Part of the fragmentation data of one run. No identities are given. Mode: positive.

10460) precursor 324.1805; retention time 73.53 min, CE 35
99.9941: 107
212.1570: 34
268.1530: 1000
305.3512: 24
306.2856: 95

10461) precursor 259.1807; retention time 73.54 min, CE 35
143.9590: 1000
160.9324: 662
242.1514: 424

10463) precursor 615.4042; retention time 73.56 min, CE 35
209.2404: 30
221.1678: 132
287.2662: 55
389.3981: 73
411.4360: 44
417.2846: 36
429.3797: 39
505.3763: 89
509.3327: 69
523.4131: 1000
541.4481: 43
557.4831: 71
579.4404: 95
597.5046: 693

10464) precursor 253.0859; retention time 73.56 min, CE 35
129.0279: 81
150.9819: 1000
152.0228: 87
197.1748: 52
225.1356: 103
238.1240: 159

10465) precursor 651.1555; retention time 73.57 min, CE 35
271.0695: 1000
433.1528: 43
475.2153: 24
519.1909: 594
565.0701: 65
632.7655: 39

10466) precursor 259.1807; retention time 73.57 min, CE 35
143.9753: 1000
160.9656: 605
242.1142: 369

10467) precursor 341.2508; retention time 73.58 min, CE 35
307.3055: 44
325.2904: 1000

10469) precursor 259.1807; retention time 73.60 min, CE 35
144.0024: 1000
160.9721: 646
242.1340: 399

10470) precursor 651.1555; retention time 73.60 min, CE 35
271.0355: 1000
403.2208: 26
433.1628: 59
475.3497: 25
501.0438: 21
519.2500: 583
565.1925: 56
632.7020: 23

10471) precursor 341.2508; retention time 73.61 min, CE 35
297.2549: 21
307.2229: 42
315.3684: 46
325.2663: 1000

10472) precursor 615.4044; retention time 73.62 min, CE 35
374.3544: 80
389.4261: 79
390.2514: 94
430.4055: 80
507.4326: 85
510.5092: 81
523.4453: 181
524.4267: 969
525.3685: 990
542.5273: 105
558.5843: 105
580.5955: 107
598.5516: 1000
599.5560: 879

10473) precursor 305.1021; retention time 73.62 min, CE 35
203.0598: 1000
287.2354: 26

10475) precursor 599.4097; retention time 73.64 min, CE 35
197.0450: 28
221.1093: 128
281.1885: 56
299.3224: 34
345.2667: 35
391.3742: 35
411.3602: 31
415.3347: 39
441.4277: 37
489.3998: 37
507.3818: 1000
555.1917: 34
563.4817: 54
581.4953: 488

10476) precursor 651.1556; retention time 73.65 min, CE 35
271.1437: 1000
403.1735: 25
433.1262: 33
475.2207: 32
501.1772: 32
519.2182: 632
565.2433: 55
632.2141: 28
633.1845: 27

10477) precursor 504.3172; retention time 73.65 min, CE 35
221.2625: 274
232.8371: 213
281.2250: 253
314.2144: 317
370.3669: 253
388.0139: 233
445.4117: 477
457.8051: 379
469.4046: 1000
472.3023: 384
482.7679: 295
486.4632: 758
487.1591: 647
494.7922: 436

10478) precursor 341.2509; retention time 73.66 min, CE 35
297.2795: 25
307.3425: 28
315.3626: 33
325.3253: 1000

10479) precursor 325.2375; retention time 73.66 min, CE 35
99.8706: 50
135.0665: 36
149.1388: 29
172.8783: 22
205.2254: 31
212.1282: 37
215.2277: 228
233.1514: 567
235.1746: 30
251.2280: 42
268.1414: 1000
269.2420: 342
307.2905: 221

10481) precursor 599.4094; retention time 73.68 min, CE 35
221.1693: 126
237.1403: 33
273.3083: 32
286.8810: 33
299.2394: 36
364.0577: 40
405.4716: 44
441.4883: 77
489.3954: 61
507.4630: 1000
525.5361: 38
545.5034: 32
563.5148: 162
581.3906: 481

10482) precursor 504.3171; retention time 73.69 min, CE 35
249.1097: 108
282.7994: 136
325.2777: 951
339.1934: 341
382.3528: 195
388.8715: 281
423.4840: 283
429.5100: 138
468.4578: 779
469.1990: 227
484.9815: 107
486.4043: 1000
489.1380: 109
495.5585: 159

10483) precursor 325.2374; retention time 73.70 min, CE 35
100.0009: 24
121.0219: 28
134.9860: 44
149.0429: 30
212.1473: 30
215.2271: 274
233.1449: 656
235.2075: 51
247.2127: 27
251.2627: 39
268.1023: 1000
269.2236: 271
306.2527: 23
307.2566: 241

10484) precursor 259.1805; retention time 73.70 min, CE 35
143.9857: 1000
145.0791: 723
160.9909: 610
162.0300: 493
242.1402: 374
243.2250: 455

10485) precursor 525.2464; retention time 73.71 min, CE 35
221.0162: 157
407.9500: 157
427.4592: 133
443.7418: 256
447.3361: 234
448.7057: 210
465.4961: 193
479.3024: 266
489.1692: 371
493.0106: 144
501.6951: 352
507.3683: 1000
509.9153: 243
515.7559: 437

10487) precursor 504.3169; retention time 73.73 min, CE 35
234.0266: 512
275.3428: 916
301.2392: 469
325.2408: 435
346.2692: 279
348.1768: 566
420.2524: 294
432.8054: 534
436.8297: 425
441.3971: 276
475.5534: 581
485.8455: 500
486.4780: 689
487.2846: 1000

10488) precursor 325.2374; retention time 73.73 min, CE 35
135.0810: 54
149.1007: 39
173.0882: 28
205.1564: 46
212.1630: 37
215.2059: 330
233.1562: 885
235.2409: 57
251.2385: 36
268.1735: 1000
269.2123: 295
289.2690: 29
306.3424: 27
307.2293: 288

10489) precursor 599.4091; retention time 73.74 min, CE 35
221.0944: 131
281.3192: 39
299.3293: 43
359.3795: 32
364.3307: 50
391.3911: 65
415.4114: 59
441.4885: 65
489.3917: 49
493.5110: 52
507.4302: 1000
563.3215: 68
581.4079: 386
582.1763: 34

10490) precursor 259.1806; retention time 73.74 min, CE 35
143.9721: 1000
144.9929: 693
160.9758: 657
162.0220: 450
242.1525: 384
243.1557: 414

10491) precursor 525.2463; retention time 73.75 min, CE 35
228.2468: 444
323.0314: 359
349.1683: 724
372.3082: 422
393.0260: 383
409.4825: 668
444.0238: 1000
467.3879: 413
474.6674: 383
483.8369: 322
489.4990: 893
506.5328: 723
507.6196: 611
509.2966: 321

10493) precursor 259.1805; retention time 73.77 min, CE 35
143.9841: 1000
144.9725: 552
160.9942: 579
162.0114: 361
242.1326: 457
243.2053: 345

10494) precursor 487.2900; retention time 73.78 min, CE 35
228.2631: 250
277.1891: 241
309.0590: 210
365.2516: 194
373.2308: 374
377.3582: 210
386.8980: 250
405.1431: 237
429.4179: 202
441.2105: 1000
443.3409: 267
457.1925: 194
458.8422: 372
469.4120: 849

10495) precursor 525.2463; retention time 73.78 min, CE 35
182.7933: 89
233.2925: 93
298.2508: 94
331.3550: 264
339.2177: 102
383.1143: 138
396.2386: 191
426.3318: 138
450.2827: 102
464.2288: 96
465.3828: 166
481.1804: 267
507.5613: 1000
516.3494: 360

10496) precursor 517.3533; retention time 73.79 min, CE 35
181.0407: 102
259.1675: 1000
301.3364: 102
331.3492: 94
338.3301: 207
363.0612: 90
399.2032: 102
469.3663: 240
471.2954: 109
473.1737: 197
485.5457: 155
487.4625: 604
489.3594: 118
499.4372: 475

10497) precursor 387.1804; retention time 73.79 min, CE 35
119.0141: 309
126.9755: 494
144.9948: 110
233.0715: 229
244.9468: 136
262.9629: 361
265.1614: 404
281.1421: 937
302.6895: 134
324.8412: 198
341.3687: 133
368.4104: 654
369.2977: 1000
377.8227: 127

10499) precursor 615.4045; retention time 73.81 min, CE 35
209.1749: 68
221.0919: 139
259.2325: 69
287.2045: 56
353.3099: 65
417.3614: 91
506.5228: 137
523.4355: 684
524.5126: 1000
557.8001: 111
558.5101: 115
580.5568: 92
597.4405: 645
598.5471: 802

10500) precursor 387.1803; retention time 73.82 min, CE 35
118.9837: 113
126.9205: 348
135.0732: 80
144.9904: 139
233.0677: 103
263.0764: 436
265.1733: 267
281.1591: 1000
324.3526: 113
341.3207: 84
346.0334: 117
354.9285: 66
368.2409: 333
369.1747: 526

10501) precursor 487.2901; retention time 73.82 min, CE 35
288.3495: 252
302.0526: 237
366.0634: 164
397.0208: 173
401.1891: 148
405.3945: 198
417.5125: 186
433.2363: 226
441.0486: 385
451.9494: 147
457.1034: 483
460.7703: 160
468.4918: 396
469.3808: 1000

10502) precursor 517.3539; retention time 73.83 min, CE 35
189.1051: 96
206.9553: 96
217.0245: 89
259.0144: 132
281.0255: 118
291.1862: 147
344.0128: 97
386.7156: 82
401.2336: 82
409.3323: 82
474.0684: 112
481.4470: 104
499.2282: 1000
500.2558: 139

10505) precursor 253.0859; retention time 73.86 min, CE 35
128.9310: 89
150.9541: 1000
167.0885: 22
179.0828: 32
185.1035: 27
197.1588: 60
225.2093: 109
235.2252: 46
238.1298: 205
239.0533: 22

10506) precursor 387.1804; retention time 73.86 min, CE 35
119.0268: 430
136.9745: 134
157.0546: 83
203.0108: 123
232.9488: 311
257.2079: 84
263.0390: 612
265.1972: 372
281.1685: 1000
328.1652: 87
340.4153: 332
355.1723: 91
365.7583: 86
369.2455: 809

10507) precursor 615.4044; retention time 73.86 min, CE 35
221.1527: 142
236.1525: 74
264.3179: 73
310.2522: 117
429.4476: 62
505.3150: 82
506.4354: 67
509.4868: 67
523.3762: 770
524.5071: 1000
558.1649: 141
580.5065: 112
597.3644: 624
598.4822: 765

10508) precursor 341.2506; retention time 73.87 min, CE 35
109.0684: 28
121.0107: 20
135.0664: 34
147.0244: 23
149.1050: 30
247.2492: 65
305.2463: 39
323.2960: 1000

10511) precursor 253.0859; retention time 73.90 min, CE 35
128.9760: 102
150.9612: 1000
152.0040: 20
167.0105: 45
169.0906: 31
179.0668: 47
197.1368: 57
211.1815: 24
217.1598: 25
225.1678: 96
235.2030: 41
238.0767: 172
239.1066: 29

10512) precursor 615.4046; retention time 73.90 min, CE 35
207.2040: 60
221.1762: 123
237.2928: 30
363.4120: 56
387.2197: 29
411.4503: 39
429.4304: 49
505.4114: 100
509.5086: 91
523.3745: 1000
541.3901: 40
557.4708: 36
579.4977: 117
597.4481: 623

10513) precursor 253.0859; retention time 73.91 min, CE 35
128.9673: 71
151.0402: 1000
152.0318: 157
185.0775: 37
197.0882: 49
225.1052: 95
226.1437: 35
238.1242: 143

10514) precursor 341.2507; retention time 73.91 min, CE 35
121.0515: 33
135.0885: 35
146.9539: 25
148.9940: 28
161.1425: 21
217.0772: 22
245.2024: 23
247.2101: 40
305.3261: 34
323.2648: 1000

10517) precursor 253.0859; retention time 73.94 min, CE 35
128.9752: 85
150.9512: 1000
166.9212: 31
179.0896: 39
197.1681: 56
225.1699: 110
235.1948: 37
238.1603: 149
239.2002: 34

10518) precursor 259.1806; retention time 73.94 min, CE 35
144.0120: 1000
160.9764: 602
242.1288: 351

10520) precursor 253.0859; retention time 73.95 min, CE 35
128.9725: 112
150.9381: 1000
151.9310: 176
178.9898: 37
197.0247: 51
225.0739: 89
226.1763: 48
238.1209: 142
239.2330: 65

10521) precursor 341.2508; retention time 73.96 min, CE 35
108.9816: 20
121.0372: 27
135.0826: 35
146.9992: 21
247.2097: 55
305.1670: 34
323.2904: 1000

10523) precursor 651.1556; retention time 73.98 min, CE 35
271.1405: 1000
433.1917: 61
519.1631: 656
565.1961: 53

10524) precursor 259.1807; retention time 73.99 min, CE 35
144.0210: 1000
160.9249: 634
203.0797: 24
242.0881: 395

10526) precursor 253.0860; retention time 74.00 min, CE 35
128.9907: 15
150.9419: 148
151.9557: 25
167.1741: 5
185.0766: 5
197.1352: 5
225.0977: 12
226.1534: 5
238.1018: 20
239.0463: 10
253.0890: 1000

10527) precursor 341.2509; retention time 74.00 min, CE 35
307.3188: 50
315.3871: 34
325.2791: 1000

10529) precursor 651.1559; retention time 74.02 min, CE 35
271.0843: 1000
403.2183: 36
433.1210: 51
519.2022: 632
565.0720: 61
632.3989: 29
633.2750: 21

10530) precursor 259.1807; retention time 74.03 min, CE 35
143.9863: 1000
160.9509: 629
203.0676: 34
242.1596: 359

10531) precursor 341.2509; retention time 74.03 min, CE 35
247.1968: 24
307.3312: 40
315.3868: 26
325.2852: 1000

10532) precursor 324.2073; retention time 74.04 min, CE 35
212.0551: 31
268.1209: 1000

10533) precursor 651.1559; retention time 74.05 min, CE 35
271.0786: 1000
272.0679: 320
403.3083: 29
433.2333: 31
434.2672: 26
476.2039: 31
519.1541: 593
520.2137: 373
565.2038: 51
566.1502: 47
633.3567: 60
634.4807: 33

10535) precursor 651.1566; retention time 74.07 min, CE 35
271.1619: 1000
403.2029: 22
433.2183: 46
475.2781: 36
519.2282: 731
565.2403: 58
633.5053: 23

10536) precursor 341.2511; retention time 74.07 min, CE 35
307.3629: 39
325.2877: 1000

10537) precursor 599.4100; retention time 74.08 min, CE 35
221.1279: 186
241.1831: 49
247.2336: 43
287.2924: 71
299.3439: 84
391.4475: 43
415.4628: 114
437.2807: 54
441.5073: 96
459.4330: 46
493.4814: 64
507.5151: 1000
563.5670: 74
581.4823: 557

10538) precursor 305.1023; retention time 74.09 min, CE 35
202.9830: 1000
287.2257: 21

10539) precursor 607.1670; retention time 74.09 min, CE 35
271.1678: 1000
313.1958: 20
475.1913: 629
576.1163: 20
588.5797: 30
589.3700: 125

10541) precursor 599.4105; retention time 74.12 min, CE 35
221.1645: 105
270.9995: 39
307.2979: 36
333.0699: 44
365.3507: 83
377.2195: 72
381.3653: 81
441.4111: 93
493.5906: 63
507.4438: 1000
555.9450: 42
557.3611: 40
563.5049: 107
581.5101: 583

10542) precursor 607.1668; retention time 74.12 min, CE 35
204.8900: 25
271.1664: 1000
403.3328: 30
475.2015: 682
491.1524: 44
533.3040: 32
553.1161: 38
560.4084: 26
576.2000: 22
583.6725: 22
588.5142: 62
589.3564: 172
597.9735: 30
598.7253: 25

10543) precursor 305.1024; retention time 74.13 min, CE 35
202.9846: 1000
287.2589: 21

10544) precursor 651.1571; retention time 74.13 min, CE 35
271.0841: 1000
272.0901: 338
433.1252: 45
476.0165: 39
519.1573: 582
520.2092: 431
565.7137: 51
633.3607: 40

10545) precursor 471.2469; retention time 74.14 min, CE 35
176.9465: 98
217.9366: 545
267.1199: 58
288.9855: 39
350.4310: 37
384.0681: 106
392.2656: 66
415.3303: 124
425.1621: 59
430.0267: 1000
447.5491: 537
453.3194: 238
461.5064: 53
463.1695: 57

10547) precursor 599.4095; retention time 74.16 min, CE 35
203.1653: 52
220.9935: 273
223.2200: 83
293.2590: 49
299.1208: 138
373.3489: 48
377.4388: 92
489.4805: 197
493.5188: 129
507.4596: 1000
517.8841: 92
523.4858: 72
563.5098: 192
581.4615: 763

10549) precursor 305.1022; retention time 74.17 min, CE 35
202.9650: 1000

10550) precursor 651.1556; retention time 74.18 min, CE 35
271.0378: 1000
272.1323: 338
433.2059: 24
475.1602: 29
476.2426: 23
519.1921: 558
520.2065: 321
566.2357: 41
633.6180: 50

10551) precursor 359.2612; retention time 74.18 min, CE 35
251.3056: 59
276.8543: 28
286.3306: 31
295.2084: 21
296.2231: 41
299.0308: 40
303.3238: 22
313.2689: 117
323.3210: 43
338.1356: 22
341.3414: 1000
342.2587: 26
349.7580: 59

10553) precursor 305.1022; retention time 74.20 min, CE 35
203.0099: 1000
287.2336: 21

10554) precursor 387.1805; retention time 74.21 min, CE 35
126.9806: 199
263.0193: 501
265.0048: 251
275.0588: 223
281.1727: 469
283.8685: 157
313.8529: 305
327.9554: 247
341.2988: 184
344.2415: 167
345.7822: 341
360.2526: 139
368.3298: 591
369.3663: 1000

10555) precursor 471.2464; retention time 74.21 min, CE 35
163.0748: 68
217.9323: 692
309.2144: 78
383.4326: 64
393.3146: 57
397.2347: 57
411.4643: 98
422.3943: 58
426.1956: 94
430.1621: 1000
446.8586: 61
447.9092: 252
452.3165: 230
453.3796: 91

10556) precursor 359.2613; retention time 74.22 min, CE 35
105.9826: 35
233.1147: 22
253.1864: 29
271.2261: 49
318.1164: 24
336.9783: 30
340.3960: 1000
341.2849: 775

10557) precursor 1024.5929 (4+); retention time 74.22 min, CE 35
618.1180: 1000
689.3567: 611
700.6708: 562
793.4740: 512
862.0911: 610
877.4586: 812
886.5039: 513
958.1449: 708
1245.8022: 412

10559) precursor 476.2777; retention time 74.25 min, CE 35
173.0915: 20
229.2349: 23
261.3163: 43
271.0666: 159
272.0993: 158
335.3651: 595
391.4341: 46
415.1129: 41
447.3098: 23
458.2990: 1000
459.3531: 61

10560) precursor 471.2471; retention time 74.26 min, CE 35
217.9841: 767
219.9817: 79
261.7718: 116
275.7055: 89
295.1863: 82
322.0017: 77
342.1391: 138
355.1189: 82
366.9034: 88
425.6743: 98
427.3545: 96
430.2045: 1000
447.8943: 173
453.3395: 496

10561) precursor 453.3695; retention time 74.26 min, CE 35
207.9975: 53
210.2163: 740
226.1718: 220
227.2745: 115
244.2209: 109
335.4137: 27
350.7478: 20
417.4051: 192
418.4426: 113
431.1986: 21
435.3954: 1000
436.3142: 223

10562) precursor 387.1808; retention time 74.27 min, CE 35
118.9542: 256
126.9733: 184
245.1279: 160
262.9524: 411
265.2095: 202
281.0540: 307
327.3847: 125
341.2311: 322
344.3557: 119
345.7028: 154
355.3893: 153
363.8156: 129
369.3481: 1000
376.1545: 126

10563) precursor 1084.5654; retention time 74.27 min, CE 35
696.7896: 24
698.0284: 40
757.4050: 104
775.5159: 331
793.4142: 137
829.2943: 26
847.6936: 48
852.1083: 28
904.5745: 33
922.4235: 1000
937.5260: 54
955.4761: 156
1063.9207: 21

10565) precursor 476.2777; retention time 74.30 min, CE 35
261.2841: 36
271.0733: 59
272.1585: 123
335.3671: 757
415.3188: 102
448.4809: 21
458.2919: 1000
459.2005: 23

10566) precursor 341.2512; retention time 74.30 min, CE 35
108.9910: 31
120.9792: 37
135.0023: 37
247.2491: 66
305.1360: 31
323.2874: 1000

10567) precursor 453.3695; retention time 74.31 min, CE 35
208.0816: 53
210.1522: 836
226.1408: 278
227.2355: 268
244.1324: 145
417.3542: 163
435.3718: 1000
436.3942: 194

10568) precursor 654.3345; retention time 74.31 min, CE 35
247.1338: 878
271.2194: 365
443.3298: 215
489.3531: 198
519.9133: 191
522.2171: 217
555.7014: 230
569.3983: 274
573.0545: 586
599.7556: 204
604.9892: 535
609.3832: 184
635.6245: 1000
636.6478: 307

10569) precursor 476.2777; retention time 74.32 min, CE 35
244.2344: 32
262.2815: 37
271.2387: 30
272.1768: 32
273.1293: 60
336.3353: 599
385.7740: 26
415.1047: 46
416.1107: 74
420.5059: 43
421.3065: 32
432.6855: 22
458.2407: 542
459.3530: 1000

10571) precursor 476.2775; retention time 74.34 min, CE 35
243.2749: 38
261.2440: 55
272.1794: 49
304.2974: 21
335.3629: 755
415.2964: 100
433.2363: 20
458.3420: 1000

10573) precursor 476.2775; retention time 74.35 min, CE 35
261.2249: 61
262.2515: 25
271.3318: 29
273.1242: 33
335.3348: 847
336.3709: 609
415.2746: 54
416.4356: 58
433.3625: 34
458.2227: 891
459.2820: 1000

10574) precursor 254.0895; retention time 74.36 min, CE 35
128.9406: 117
150.9816: 1000
151.9749: 233
196.9859: 41
225.1978: 110
235.1993: 49
236.2448: 61
238.1592: 220
239.2209: 73

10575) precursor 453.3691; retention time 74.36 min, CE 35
193.0641: 30
208.1142: 69
210.2169: 702
226.1351: 219
227.1940: 289
244.2126: 145
417.4076: 243
435.4252: 1000
436.4804: 222

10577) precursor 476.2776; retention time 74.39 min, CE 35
244.2330: 28
261.1944: 82
262.1628: 33
335.3358: 782
336.3975: 547
415.3464: 87
416.1922: 55
447.3442: 30
458.2922: 788
459.3402: 1000

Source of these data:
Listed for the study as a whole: Petroselinum crispum, blank sample
Acquired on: LTQ-FT (Thermo Fisher Scientific)
Run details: cultivar: Paramount; treatment: cultivation shelf grown; organism: Petroselinum crispum; tissue: shoot
Dataset: LC-MS analysis of parsley
